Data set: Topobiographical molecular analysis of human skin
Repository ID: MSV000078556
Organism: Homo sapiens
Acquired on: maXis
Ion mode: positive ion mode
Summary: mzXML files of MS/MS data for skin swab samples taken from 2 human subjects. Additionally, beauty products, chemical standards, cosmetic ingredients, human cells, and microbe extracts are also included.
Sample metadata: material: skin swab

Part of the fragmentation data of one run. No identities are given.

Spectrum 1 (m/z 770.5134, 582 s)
m/z 727.508 100% / 728.012 51% / 728.511 42% / 729.015 16% / 735.504 6% / 736.490 8% / 745.473 11% / 745.980 9% / 767.561 7% / 768.088 7%.

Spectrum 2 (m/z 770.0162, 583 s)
m/z 727.508 100% / 728.010 88% / 728.512 38% / 729.016 21% / 729.518 8% / 736.015 9% / 743.501 9% / 744.005 9% / 744.978 12% / 745.472 12%.

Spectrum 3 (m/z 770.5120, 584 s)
m/z 714.907 8% / 727.508 100% / 728.007 70% / 728.514 37% / 729.009 33% / 735.987 16% / 736.507 14% / 738.491 9% / 745.486 8% / 769.003 8%.

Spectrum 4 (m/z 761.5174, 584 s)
m/z 307.260 9% / 727.506 100% / 728.012 65% / 728.510 49% / 729.019 22% / 735.505 10% / 757.494 9% / 758.569 11% / 759.578 11% / 761.507 31%.

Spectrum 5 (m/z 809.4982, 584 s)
m/z 173.153 5% / 231.194 5% / 725.029 31% / 725.530 30% / 726.039 18% / 727.508 100% / 728.012 79% / 728.511 40% / 729.006 14% / 729.502 5%.

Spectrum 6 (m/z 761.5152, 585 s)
m/z 305.097 8% / 727.505 100% / 728.009 99% / 728.513 62% / 729.001 9% / 729.506 15% / 758.062 9% / 758.503 8% / 758.569 17% / 759.076 9%.

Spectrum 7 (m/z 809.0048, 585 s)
m/z 173.154 9% / 231.197 6% / 725.025 22% / 725.529 21% / 726.030 15% / 726.528 6% / 727.507 100% / 728.007 68% / 728.512 40% / 729.012 13%.

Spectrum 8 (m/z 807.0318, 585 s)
m/z 231.198 11% / 722.549 14% / 723.055 16% / 725.032 37% / 725.531 31% / 726.037 18% / 727.507 100% / 728.008 96% / 728.514 29% / 729.006 11%.

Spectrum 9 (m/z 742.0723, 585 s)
m/z 173.153 5% / 714.038 8% / 714.530 10% / 717.014 5% / 738.072 6% / 738.576 8% / 739.045 100% / 739.546 83% / 740.051 52% / 740.549 22%.

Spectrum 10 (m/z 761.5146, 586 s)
m/z 714.031 5% / 727.508 100% / 728.009 84% / 728.512 34% / 729.012 13% / 741.998 7% / 742.987 6% / 758.480 6% / 758.576 6% / 759.570 10%.

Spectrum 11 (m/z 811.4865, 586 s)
m/z 115.111 9% / 117.089 7% / 173.154 9% / 726.028 8% / 727.504 100% / 728.009 92% / 728.510 46% / 729.008 18% / 729.515 10% / 809.616 28%.

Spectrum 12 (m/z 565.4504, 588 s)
m/z 115.111 42% / 173.153 53% / 214.155 42% / 559.427 37% / 559.763 35% / 561.078 77% / 561.411 100% / 561.746 40% / 562.730 47% / 563.061 39%.

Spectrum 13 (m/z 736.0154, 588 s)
m/z 115.112 7% / 117.090 8% / 173.153 27% / 231.194 4% / 233.174 6% / 724.508 5% / 725.007 4% / 733.017 82% / 733.519 100% / 734.019 46%.

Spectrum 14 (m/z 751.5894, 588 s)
m/z 115.111 97% / 117.092 36% / 173.153 76% / 231.196 63% / 233.171 56% / 714.042 52% / 743.057 40% / 743.560 77% / 746.033 40% / 749.567 100%.

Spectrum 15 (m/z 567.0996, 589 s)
m/z 115.111 38% / 173.155 47% / 214.156 39% / 233.176 40% / 559.427 41% / 560.091 41% / 561.076 100% / 561.411 83% / 561.747 46% / 562.731 36%.

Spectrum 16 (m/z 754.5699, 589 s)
m/z 115.112 8% / 116.112 5% / 117.090 7% / 173.154 17% / 231.195 5% / 233.173 8% / 727.496 12% / 751.572 72% / 752.075 100% / 752.575 59%.

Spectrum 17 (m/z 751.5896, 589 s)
m/z 115.112 38% / 117.090 61% / 173.153 100% / 175.131 34% / 231.196 43% / 233.175 52% / 743.061 18% / 743.559 17% / 744.062 18% / 750.064 26%.

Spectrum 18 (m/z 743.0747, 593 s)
m/z 115.111 59% / 173.152 79% / 231.196 100% / 233.171 36% / 298.739 36% / 356.780 50% / 541.428 37% / 603.524 48% / 740.047 66% / 741.524 58%.

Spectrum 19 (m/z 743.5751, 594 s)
m/z 117.091 28% / 173.153 100% / 175.131 33% / 231.196 60% / 233.175 27% / 241.200 21% / 269.718 26% / 301.216 22% / 327.760 29% / 405.322 25%.

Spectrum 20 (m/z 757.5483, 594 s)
m/z 115.110 3% / 173.153 5% / 184.072 6% / 185.134 3% / 727.499 4% / 753.580 3% / 754.050 69% / 754.553 100% / 755.054 70% / 755.554 23%.

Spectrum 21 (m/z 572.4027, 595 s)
m/z 174.068 37% / 203.093 38% / 232.114 35% / 249.063 32% / 567.724 30% / 568.734 37% / 569.066 56% / 570.055 100% / 570.393 70% / 570.721 53%.
